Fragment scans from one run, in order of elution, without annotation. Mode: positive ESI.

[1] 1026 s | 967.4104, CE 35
70-100%: 859.7062.

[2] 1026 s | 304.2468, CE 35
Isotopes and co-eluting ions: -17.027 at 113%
70-100%: 262.9342 / 286.3250 / 287.0096. 30-70%: 263.9633 / 291.9501. 10-30%: 256.0541 / 258.8627 / 280.8765. 0-10%: 213.8118 / 276.8579.

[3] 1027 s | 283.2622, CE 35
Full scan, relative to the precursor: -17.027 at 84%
70-100%: 265.2599. 30-70%: 241.2504. 10-30%: 177.0410 / 242.0270 / 247.2885. 0-10%: 108.9987 / 134.8622 / 171.1990 / 201.1674 / 239.0088.

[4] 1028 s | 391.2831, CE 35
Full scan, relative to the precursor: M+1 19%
70-100%: 280.0502. 30-70%: 148.9778 / 150.0147 / 166.8292 / 279.1592 / 350.9512. 10-30%: 347.3157 / 370.1716 / 373.9155. 0-10%: 189.1066.

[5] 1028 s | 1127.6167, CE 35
70-100%: 963.3815. 30-70%: 300.7155.

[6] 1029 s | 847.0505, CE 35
70-100%: 572.0082. 30-70%: 561.3416.

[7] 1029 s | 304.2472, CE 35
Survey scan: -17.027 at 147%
70-100%: 286.8208. 30-70%: 262.7609. 10-30%: 263.8614. 0-10%: 126.8642 / 218.1098 / 258.7146 / 283.2192.

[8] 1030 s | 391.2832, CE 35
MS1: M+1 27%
70-100%: 149.0508 / 279.9926. 30-70%: 150.1136 / 166.9339. 10-30%: 168.0454 / 261.7892 / 278.8576 / 346.0853 / 347.3332 / 383.3723.

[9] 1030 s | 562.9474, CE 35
70-100%: 465.1044 / 533.6288 / 544.7213. 30-70%: 527.2731 / 539.2229 / 543.2932. 10-30%: 499.2233.

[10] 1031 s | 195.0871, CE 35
70-100%: 138.0093. 0-10%: 89.0693 / 133.1175 / 177.1223.

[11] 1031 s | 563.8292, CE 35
70-100%: 542.8458 / 551.3881. 30-70%: 527.8243 / 538.3763 / 545.7467. 10-30%: 494.5323.

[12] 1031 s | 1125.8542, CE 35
70-100%: 979.9905 / 1091.2345. 30-70%: 955.6807.

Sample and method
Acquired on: LTQ-FT (Thermo Fisher Scientific)
Sample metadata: blank injection
Data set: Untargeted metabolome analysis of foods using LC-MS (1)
